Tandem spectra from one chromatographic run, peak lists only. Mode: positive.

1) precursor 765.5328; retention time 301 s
765.5328; 100

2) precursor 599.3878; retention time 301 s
89.0544; 3 / 133.0824; 5 / 177.1090; 4 / 221.1361; 1 / 583.3269; 1 / 596.3810; 1 / 596.9114; 1 / 597.4103; 2 / 597.4507; 1 / 599.3871; 100

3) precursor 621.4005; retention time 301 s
133.0817; 2 / 351.9588; 2 / 393.9676; 2 / 475.9937; 3 / 540.0066; 12 / 558.0175; 3 / 619.4387; 100 / 621.4003; 53

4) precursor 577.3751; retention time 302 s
89.0554; 3 / 133.0826; 3 / 177.1096; 2 / 221.1372; 1 / 395.3682; 1 / 413.3774; 3 / 574.3666; 1 / 574.8775; 1 / 575.4127; 37 / 577.3739; 100

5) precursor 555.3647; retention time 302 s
89.0552; 5 / 133.0828; 8 / 177.1095; 4 / 199.1241; 1 / 221.1390; 2 / 371.2298; 1 / 544.3705; 1 / 552.3517; 1 / 552.8525; 1 / 555.3611; 100

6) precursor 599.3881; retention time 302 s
89.0540; 1 / 133.0822; 4 / 177.1089; 3 / 221.1414; 1 / 437.2323; 1 / 525.2807; 2 / 569.3160; 2 / 596.3741; 3 / 597.4166; 1 / 599.3867; 100

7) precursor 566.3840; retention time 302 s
89.0551; 100 / 133.0836; 75 / 166.0889; 29 / 177.1100; 70 / 188.1021; 28 / 232.1299; 23 / 349.1826; 24 / 481.2617; 27 / 525.2888; 37 / 563.3459; 27

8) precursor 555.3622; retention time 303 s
89.0551; 3 / 133.0831; 4 / 166.0887; 1 / 177.1105; 3 / 221.1380; 1 / 544.3686; 1 / 544.8710; 1 / 552.3550; 1 / 552.8625; 1 / 555.3613; 100

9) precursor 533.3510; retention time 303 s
89.0552; 5 / 133.0829; 5 / 155.0962; 1 / 177.1096; 3 / 221.1368; 1 / 327.1998; 1 / 530.3403; 1 / 530.8418; 1 / 531.3868; 27 / 533.3481; 100

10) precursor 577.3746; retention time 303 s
89.0543; 3 / 133.0826; 4 / 177.1108; 3 / 395.3649; 2 / 413.3785; 5 / 414.3868; 1 / 481.2617; 1 / 574.3642; 2 / 575.4141; 26 / 577.3744; 100

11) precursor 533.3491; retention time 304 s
89.0548; 3 / 133.0825; 3 / 177.1105; 2 / 221.1385; 1 / 283.1757; 1 / 522.3548; 1 / 530.3380; 1 / 530.8495; 1 / 531.3875; 9 / 533.3488; 100

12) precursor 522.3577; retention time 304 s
89.0549; 81 / 133.0831; 100 / 144.0743; 27 / 166.0891; 48 / 177.1090; 48 / 188.1041; 32 / 393.2107; 32 / 437.2352; 41 / 481.2633; 47 / 495.2773; 51

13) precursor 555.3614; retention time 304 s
89.0545; 2 / 133.0836; 3 / 166.0898; 1 / 177.1122; 1 / 210.1233; 1 / 437.2329; 1 / 481.2677; 1 / 525.2923; 1 / 552.8553; 1 / 555.3622; 100

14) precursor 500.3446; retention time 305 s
89.0548; 100 / 133.0824; 74 / 144.0741; 35 / 166.0878; 31 / 177.1115; 29 / 393.2097; 35 / 437.2348; 39 / 451.2533; 32 / 481.2623; 43 / 495.2778; 55

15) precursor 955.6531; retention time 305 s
951.6999; 1 / 955.6527; 100

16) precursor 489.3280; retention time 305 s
89.0548; 11 / 133.0828; 13 / 155.0971; 2 / 177.1110; 5 / 221.1376; 2 / 469.3320; 6 / 486.3130; 3 / 486.8162; 2 / 487.3599; 8 / 489.3220; 100

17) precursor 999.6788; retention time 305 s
995.7294; 2 / 999.6784; 100

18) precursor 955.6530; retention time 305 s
951.7001; 1 / 952.6996; 1 / 955.6528; 100

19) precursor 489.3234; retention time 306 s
89.0554; 4 / 133.0826; 5 / 155.0972; 1 / 177.1104; 3 / 469.3322; 6 / 470.3342; 2 / 486.3133; 2 / 486.8152; 1 / 487.3601; 7 / 489.3219; 100

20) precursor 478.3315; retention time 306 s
89.0552; 97 / 133.0831; 100 / 144.0746; 35 / 166.0894; 42 / 177.1094; 31 / 188.1015; 33 / 261.1310; 20 / 393.2092; 41 / 437.2375; 52 / 451.2503; 29

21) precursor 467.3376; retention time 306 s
89.0551; 90 / 133.0827; 100 / 155.0966; 26 / 177.1105; 46 / 221.1410; 12 / 283.1756; 12 / 327.1986; 10 / 464.3027; 10 / 464.8016; 16 / 465.3050; 10

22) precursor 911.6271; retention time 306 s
907.6723; 1 / 911.6271; 100

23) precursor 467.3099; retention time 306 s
89.0548; 4 / 133.0835; 5 / 155.0972; 1 / 177.1109; 3 / 195.1203; 1 / 199.1224; 1 / 371.2292; 1 / 464.3030; 2 / 464.7990; 1 / 467.3093; 100

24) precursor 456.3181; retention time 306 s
89.0548; 100 / 133.0834; 86 / 144.0745; 56 / 166.0880; 52 / 177.1105; 33 / 188.1019; 32 / 393.2104; 60 / 407.2258; 33 / 437.2348; 68 / 451.2528; 49

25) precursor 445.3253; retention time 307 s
89.0545; 58 / 124.0768; 13 / 133.0826; 77 / 155.0958; 10 / 177.1101; 49 / 195.1239; 11 / 221.1373; 11 / 239.1489; 11 / 442.7889; 18 / 443.3340; 100

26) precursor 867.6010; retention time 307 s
863.6495; 1 / 867.6013; 100

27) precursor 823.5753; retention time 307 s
823.5751; 100

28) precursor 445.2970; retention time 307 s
89.0550; 6 / 124.0774; 1 / 133.0831; 8 / 155.0967; 2 / 177.1119; 5 / 221.1379; 1 / 371.2259; 1 / 442.7876; 3 / 443.3350; 32 / 445.2963; 100

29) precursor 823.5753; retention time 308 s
819.6237; 1 / 823.5750; 100

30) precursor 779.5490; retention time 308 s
779.5489; 100

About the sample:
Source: Homo sapiens
MS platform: maXis
Material: skin
Clinical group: healthy
Title: DrugMetabolism
